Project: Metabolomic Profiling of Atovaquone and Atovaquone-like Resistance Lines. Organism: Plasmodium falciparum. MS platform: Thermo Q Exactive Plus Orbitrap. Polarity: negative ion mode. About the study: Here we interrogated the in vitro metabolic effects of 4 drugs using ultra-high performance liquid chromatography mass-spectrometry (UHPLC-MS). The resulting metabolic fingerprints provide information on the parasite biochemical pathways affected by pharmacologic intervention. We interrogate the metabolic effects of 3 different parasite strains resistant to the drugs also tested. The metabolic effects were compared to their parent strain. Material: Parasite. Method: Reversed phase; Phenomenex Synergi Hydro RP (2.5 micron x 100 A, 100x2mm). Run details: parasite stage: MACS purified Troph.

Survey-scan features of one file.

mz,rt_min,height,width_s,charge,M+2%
479.386,18.72,1.2e5,5,-,-
387.236,18.72,1.1e5,7,-,-
317.208,18.73,1.4e5,8,-,-
427.986,18.73,1.3e5,5,-,-
293.187,18.73,1.1e5,12,-,-
406.279,18.73,9.3e4,25,-,-
351.229,18.74,9.6e4,9,-,-
564.439,18.74,9.5e4,7,1,-
397.307,18.75,6.0e5,7,1,-
327.229,18.75,4.7e5,8,1,-
371.256,18.75,3.2e5,11,1,-
373.263,18.75,2.6e5,7,1,29
337.287,18.75,1.4e5,7,-,-
461.182,18.75,1.2e5,8,-,-
293.164,18.75,1.0e5,11,-,-
366.302,18.76,6.5e5,6,1,-
311.234,18.76,2.1e5,28,1,-
251.213,18.76,1.9e5,7,-,-
310.275,18.76,1.7e5,7,1,-
347.211,18.76,1.0e5,7,-,-
342.302,18.79,5.3e5,7,1,-
315.229,18.80,5.4e5,16,1,-
252.197,18.80,2.8e5,9,1,-
251.096,18.80,2.0e5,5,-,-
467.161,18.80,1.6e5,5,1,-
302.197,18.81,6.5e5,7,1,-
335.211,18.81,3.8e5,7,1,36
255.208,18.81,1.8e5,15,-,-
308.260,18.81,1.3e5,5,-,-
338.198,18.81,1.2e5,24,-,-
445.187,18.82,5.9e5,5,1,-
937.242,18.82,2.2e5,17,1,14
345.240,18.82,1.4e5,20,-,-
271.203,18.82,1.1e5,21,-,-
324.179,18.83,2.3e5,6,-,-
541.386,18.83,1.4e5,6,1,-
508.376,18.83,1.3e5,7,-,-
350.198,18.83,1.2e5,7,-,-
301.250,18.83,1.1e5,7,-,-
469.329,18.83,3.2e5,8,1,-
485.360,18.83,2.9e5,5,1,-
542.418,18.83,1.5e5,6,1,-
334.250,18.84,4.5e5,7,1,-
524.407,18.84,1.5e5,5,1,-
329.245,18.85,5.9e5,8,1,-
348.201,18.85,4.1e5,7,1,-
553.386,18.85,3.5e5,5,1,-
368.317,18.85,3.4e5,8,1,-
347.205,18.85,1.9e5,7,-,-
317.200,18.85,1.7e5,8,-,-
318.192,18.85,1.6e5,7,-,-
308.187,18.85,1.4e5,13,-,-
250.218,18.85,1.1e5,6,-,-
294.171,18.86,2.5e5,11,1,-
357.276,18.86,2.4e5,8,1,-
372.220,18.86,2.4e5,6,1,19
416.227,18.86,2.4e5,6,1,-
537.355,18.86,1.8e5,7,1,-
392.206,18.86,1.7e5,8,1,-
415.231,18.86,1.2e5,6,-,-
621.413,18.86,1.2e5,5,1,-
434.310,18.86,1.2e5,7,-,-
319.216,18.87,2.3e5,7,1,32
365.245,18.90,4.6e5,7,1,-
381.276,18.90,4.0e5,8,1,-
444.973,18.90,3.0e5,6,-,-
295.155,18.90,9.6e4,6,-,-
374.309,18.92,7.2e5,5,1,-
394.294,18.92,2.0e5,6,1,-
467.109,18.92,1.9e5,32,2,-
373.312,18.92,1.6e5,5,-,-
332.244,18.92,1.5e5,7,1,-
346.260,18.92,1.3e5,12,-,-
395.328,18.93,3.2e5,6,1,-
275.187,18.93,2.1e5,8,1,-
267.160,18.93,1.9e5,15,1,-
541.459,18.93,1.9e5,5,1,-
264.137,18.93,1.8e5,6,-,-
362.255,18.93,1.8e5,7,1,-
418.316,18.93,1.6e5,6,1,-
471.344,18.93,1.4e5,16,1,-
384.312,18.93,1.3e5,12,1,-
455.313,18.94,3.2e5,8,1,-
577.423,18.94,1.2e5,5,-,-
579.511,18.95,2.9e5,4,1,-
521.360,18.95,1.5e5,7,-,-
408.312,18.95,1.5e5,6,1,-
330.184,18.95,1.2e5,6,-,-
300.218,18.96,6.9e5,12,1,-
493.365,18.96,5.1e5,6,1,-
302.189,18.96,4.0e5,6,1,34
382.260,18.96,1.2e5,7,-,-
451.318,18.96,9.4e4,9,-,-
368.245,18.97,1.7e5,23,1,-
550.386,18.97,1.5e5,10,1,-
521.396,18.97,1.5e5,5,-,-
304.213,18.97,1.4e5,8,-,-
426.323,18.97,1.3e5,8,1,-
399.194,18.97,1.0e5,5,-,-
399.250,18.98,2.0e5,9,1,-
344.244,18.99,7.3e5,22,1,-
284.223,18.99,4.8e5,18,1,-
353.281,18.99,4.1e5,8,1,-
385.308,18.99,3.6e5,8,1,-
328.213,18.99,3.4e5,65,1,-
509.396,18.99,2.9e5,6,1,-
323.234,18.99,1.9e5,12,1,-
320.200,18.99,1.5e5,15,-,-
537.391,18.99,1.3e5,6,-,-
343.224,18.99,9.9e4,12,-,-
525.391,19.00,1.4e5,6,-,-
316.249,19.01,6.6e5,7,1,-
434.266,19.01,4.6e5,6,1,-
357.240,19.02,3.3e5,14,1,-
374.245,19.02,2.3e5,6,1,-
407.256,19.02,2.0e5,7,1,-
285.219,19.02,1.3e5,30,-,-
308.235,19.02,1.2e5,5,-,-
314.234,19.03,3.4e5,8,1,-
253.145,19.03,1.8e5,6,-,-
526.386,19.03,1.8e5,11,1,-
372.239,19.03,1.7e5,25,-,-
456.017,19.03,1.0e5,6,-,-
295.203,19.04,7.0e5,13,1,-
286.203,19.04,4.2e5,18,-,-
522.355,19.04,2.9e5,10,1,-
331.180,19.04,2.5e5,10,-,-
330.229,19.05,4.9e5,7,1,-
402.007,19.05,4.9e5,5,1,-
355.224,19.05,3.6e5,12,1,-
935.226,19.05,3.2e5,40,1,-
335.211,19.05,2.8e5,10,1,15
318.229,19.05,2.5e5,7,1,-
444.054,19.05,2.4e5,5,-,-
309.171,19.05,2.3e5,10,1,-
352.250,19.05,2.0e5,7,-,-
592.397,19.05,1.8e5,5,1,-
341.209,19.05,1.0e5,12,-,-
563.407,19.05,1.0e5,9,-,-
391.978,19.06,1.8e5,5,-,-
460.029,19.06,1.1e5,6,-,-
402.212,19.07,3.9e5,6,1,-
401.215,19.07,1.9e5,5,-,-
366.229,19.07,1.5e5,39,1,-
596.428,19.07,1.5e5,7,1,-
579.402,19.07,1.4e5,13,1,-
378.190,19.07,1.2e5,6,-,-
258.207,19.07,1.1e5,8,-,-
381.240,19.07,9.9e4,42,-,-
309.219,19.08,4.0e5,8,-,-
311.975,19.08,2.2e5,6,-,-
318.192,19.08,1.7e5,7,-,-
346.224,19.08,1.3e5,10,-,-
590.370,19.08,1.1e5,4,1,-
610.444,19.09,9.2e4,8,-,-
319.216,19.10,3.9e5,6,1,31
645.460,19.10,2.8e5,5,1,-
278.176,19.10,2.6e5,18,1,-
313.250,19.10,1.8e5,6,1,-
373.312,19.10,1.3e5,7,-,-
392.206,19.10,9.9e4,7,-,-
283.239,19.11,6.2e5,6,1,-
374.309,19.11,5.6e5,7,1,7
371.292,19.11,3.3e5,6,1,-
396.323,19.11,3.2e5,6,1,-
423.323,19.11,3.0e5,12,1,-
418.316,19.11,2.2e5,7,1,-
596.538,19.11,1.8e5,5,1,-
411.262,19.11,1.8e5,6,-,-
459.270,19.11,1.6e5,5,-,-
394.294,19.11,1.6e5,8,-,-
642.449,19.11,1.5e5,5,1,-
349.226,19.11,1.3e5,6,-,-
659.476,19.11,1.1e5,5,-,-
508.376,19.11,1.0e5,10,-,-
372.220,19.11,9.9e4,6,-,-
337.287,19.11,9.8e4,9,-,-
458.273,19.11,9.8e4,5,-,-
575.418,19.12,4.6e5,6,1,-
702.518,19.12,4.3e5,5,1,11
697.539,19.12,4.0e5,5,1,-
384.243,19.12,3.9e5,6,1,33
480.217,19.12,1.5e5,7,1,-
417.319,19.12,9.7e4,8,-,-
322.203,19.13,9.4e4,59,-,-
428.313,19.14,5.8e5,10,1,-
373.271,19.14,4.3e5,12,-,-
313.214,19.14,2.5e5,9,1,-
412.271,19.14,2.3e5,6,1,21
448.326,19.14,1.8e5,9,1,-
413.339,19.14,1.2e5,9,-,-
268.228,19.14,9.3e4,5,-,-
269.187,19.17,4.0e5,6,1,-
509.360,19.17,3.3e5,8,1,-
726.496,19.17,1.9e5,5,1,-
656.381,19.17,1.5e5,5,1,-
329.209,19.17,1.0e5,7,-,-
318.184,19.18,2.9e5,10,1,32
303.229,19.18,2.1e5,6,-,-
368.292,19.18,1.8e5,8,1,-
496.339,19.18,1.4e5,6,1,-
690.366,19.18,1.3e5,5,1,-
579.511,19.18,9.8e4,6,-,-
555.297,19.18,9.7e4,6,-,-
316.249,19.19,4.3e5,6,-,-
640.350,19.19,2.3e5,6,1,-
449.174,19.19,1.7e5,6,1,30
501.250,19.20,3.4e5,6,1,-
426.323,19.20,9.9e4,6,-,-
493.365,19.20,2.9e5,5,1,-
459.203,19.20,2.8e5,6,1,-
302.189,19.20,2.7e5,6,-,-
356.245,19.20,1.8e5,44,-,-
354.265,19.20,1.6e5,6,1,-
457.187,19.20,1.3e5,6,1,-
256.228,19.20,1.2e5,7,-,-
362.255,19.20,1.1e5,7,-,-
302.234,19.20,1.0e5,8,-,-
494.970,19.21,4.1e5,5,1,-
297.218,19.21,2.3e5,37,1,-
389.258,19.21,2.0e5,6,1,31
580.433,19.21,1.1e5,6,-,-
304.187,19.21,9.7e4,6,-,-
325.250,19.23,3.6e5,6,1,-
483.380,19.23,1.7e5,5,1,-
379.260,19.23,1.5e5,7,-,-
301.206,19.23,1.0e5,5,-,-
355.297,19.23,9.6e4,20,-,-
360.240,19.24,5.1e5,7,1,10
380.244,19.24,4.9e5,7,1,-
322.185,19.24,2.4e5,5,-,-
630.365,19.24,1.5e5,4,1,-
336.195,19.24,1.4e5,5,-,-
321.189,19.24,1.2e5,5,-,-
307.203,19.24,1.1e5,7,-,-
499.375,19.24,1.0e5,6,-,-
480.344,19.25,2.1e5,9,1,-
298.164,19.25,1.2e5,6,-,-
637.454,19.25,1.1e5,5,1,-
634.481,19.26,3.1e5,5,1,-
716.534,19.26,2.9e5,6,1,-
648.460,19.26,1.0e5,7,1,-
650.476,19.27,5.5e5,6,1,-
668.486,19.27,4.7e5,5,1,-
467.186,19.27,3.9e5,7,1,-
740.511,19.27,3.4e5,5,1,11
781.465,19.27,2.0e5,4,1,-
593.527,19.27,2.0e5,7,1,-
723.565,19.27,1.6e5,6,1,-
721.549,19.27,1.5e5,6,1,-
543.474,19.27,1.4e5,5,1,-
719.534,19.27,9.6e4,7,-,-
757.510,19.28,2.3e5,5,1,-
594.413,19.28,1.1e5,9,1,-
471.292,19.28,1.1e5,6,-,-
592.543,19.28,1.1e5,4,1,-
431.273,19.28,1.0e5,6,-,-
449.264,19.29,3.2e5,6,1,-
609.522,19.29,2.1e5,7,1,-
716.557,19.29,1.8e5,4,1,-
675.603,19.29,1.8e5,5,1,-
730.502,19.29,1.4e5,5,1,-
430.256,19.29,1.4e5,6,-,-
663.470,19.29,1.4e5,7,1,-
694.575,19.29,1.4e5,5,1,-
665.523,19.29,1.2e5,5,1,-
576.402,19.29,1.2e5,7,1,-
408.310,19.30,5.1e5,7,1,-
357.276,19.30,3.8e5,7,1,-
667.502,19.30,3.8e5,6,1,-
415.318,19.30,2.9e5,16,1,-
652.492,19.30,2.8e5,5,1,-
386.328,19.30,2.1e5,6,-,-
431.335,19.30,2.1e5,8,-,-
422.295,19.30,1.9e5,6,-,-
666.471,19.30,1.7e5,7,-,-
663.507,19.30,1.3e5,5,1,-
555.475,19.30,1.3e5,6,-,-
611.538,19.30,1.2e5,6,1,-
553.459,19.30,1.0e5,6,-,-
753.257,19.30,9.8e4,6,1,-
356.317,19.30,9.4e4,21,-,-
362.284,19.30,9.2e4,6,-,-
260.187,19.31,2.5e5,6,-,-
527.479,19.31,1.0e5,5,-,-
320.224,19.32,2.6e5,8,1,-
662.585,19.32,2.3e5,5,1,-
362.235,19.32,1.8e5,6,1,-
324.219,19.33,4.3e5,9,1,-
435.287,19.33,3.9e5,7,1,-
703.539,19.33,3.3e5,5,1,-
263.213,19.33,2.1e5,6,1,-
304.192,19.33,1.6e5,6,-,-
338.234,19.33,1.6e5,14,1,-
672.460,19.33,1.1e5,5,-,-
372.250,19.33,9.7e4,16,-,-
325.214,19.34,1.8e5,8,-,-
717.518,19.34,1.3e5,6,1,-
333.201,19.34,1.1e5,5,-,-
952.261,19.34,1.0e5,8,-,-
636.533,19.36,3.9e5,5,1,-
636.460,19.36,1.1e5,10,-,-
562.423,19.36,9.2e4,10,-,-
335.271,19.37,6.0e5,7,1,-
355.224,19.37,2.5e5,9,1,-
453.370,19.37,2.1e5,9,-,-
566.418,19.37,1.9e5,5,1,-
951.257,19.37,1.7e5,8,-,-
537.402,19.37,1.1e5,4,-,-
595.506,19.37,1.0e5,6,-,-
301.250,19.37,9.5e4,8,-,-
536.371,19.38,6.6e5,6,1,-
280.179,19.38,2.2e5,5,-,-
469.329,19.38,2.0e5,6,1,-
604.470,19.38,1.6e5,5,1,-
609.460,19.38,1.4e5,6,1,-
385.179,19.38,1.4e5,5,-,-
409.271,19.38,1.4e5,13,1,-
441.170,19.38,1.3e5,6,-,-
341.161,19.38,1.2e5,6,-,-
608.428,19.38,1.1e5,6,1,-
349.250,19.39,7.1e5,9,1,-
394.260,19.39,5.2e5,6,1,-
350.195,19.39,2.6e5,6,1,-
372.214,19.39,2.0e5,6,-,-
568.433,19.39,1.4e5,13,1,-
551.407,19.39,1.3e5,8,1,-
413.266,19.39,1.2e5,14,-,-
495.344,19.39,1.1e5,9,1,-
537.391,19.40,2.1e5,5,1,-
374.217,19.41,5.9e5,7,1,-
334.239,19.41,5.2e5,7,1,-
569.418,19.41,1.2e5,6,1,-
618.449,19.41,1.0e5,6,-,-
347.234,19.41,1.0e5,13,-,-
371.255,19.42,4.0e5,10,1,-
373.220,19.42,3.0e5,6,-,-
385.308,19.42,1.9e5,8,1,-
274.203,19.42,1.7e5,9,-,-
385.227,19.42,1.5e5,7,-,-
285.126,19.43,4.5e5,6,1,-
293.187,19.43,1.3e5,6,-,-
405.259,19.43,1.1e5,13,-,-
316.250,19.45,2.8e5,6,1,-
336.218,19.45,9.7e4,45,-,-
305.208,19.45,1.3e5,6,-,-
323.271,19.46,2.2e5,6,1,-
384.240,19.46,1.9e5,8,1,-
419.292,19.46,1.3e5,8,1,-
382.260,19.46,1.3e5,27,-,-
435.270,19.46,1.3e5,5,-,-
388.233,19.46,1.1e5,5,-,-
425.266,19.46,1.0e5,7,-,-
464.302,19.47,3.2e5,5,1,-
368.245,19.47,2.4e5,35,-,-
294.208,19.47,1.7e5,16,1,-
362.282,19.47,1.2e5,6,-,-
544.966,19.49,4.0e5,6,1,-
457.365,19.49,9.9e4,13,-,-
330.229,19.50,5.7e5,12,1,-
425.339,19.50,3.1e5,9,1,-
358.224,19.50,1.8e5,82,1,-
290.176,19.50,1.7e5,6,1,-
459.203,19.50,1.2e5,6,-,-
397.271,19.51,1.8e5,42,1,-
501.250,19.51,1.7e5,6,1,-
257.176,19.51,1.5e5,6,-,-
386.255,19.51,1.3e5,22,-,-
318.229,19.51,1.2e5,16,-,-
491.347,19.51,1.0e5,7,-,-
252.161,19.52,3.0e5,7,1,-
395.244,19.52,2.9e5,5,1,-
471.362,19.52,1.3e5,8,1,-
515.368,19.53,3.5e5,6,1,-
609.522,19.53,1.3e5,6,1,-
314.939,19.53,1.3e5,5,-,-
597.522,19.53,1.1e5,5,1,-
270.208,19.54,6.6e5,13,1,-
408.310,19.54,3.9e5,7,1,-
740.512,19.54,3.7e5,5,1,13
431.335,19.54,3.2e5,7,-,-
510.228,19.54,1.7e5,6,-,-
653.621,19.54,1.7e5,5,1,-
463.337,19.54,1.2e5,6,-,-
422.295,19.54,1.2e5,6,-,-
316.936,19.54,1.1e5,6,-,-
432.331,19.55,6.5e5,7,1,-
387.328,19.55,4.0e5,6,-,-
277.145,19.55,3.6e5,5,1,-
350.234,19.55,1.9e5,25,1,-
514.372,19.55,1.6e5,6,-,-
328.249,19.56,1.2e5,8,-,-
543.363,19.56,1.1e5,6,1,-
470.397,19.56,1.1e5,7,-,-
373.271,19.57,2.5e5,12,1,-
421.271,19.57,2.4e5,10,1,-
349.227,19.57,2.4e5,6,-,-
313.250,19.57,2.2e5,12,1,-
439.354,19.57,2.0e5,11,-,-
487.300,19.57,2.0e5,5,1,-
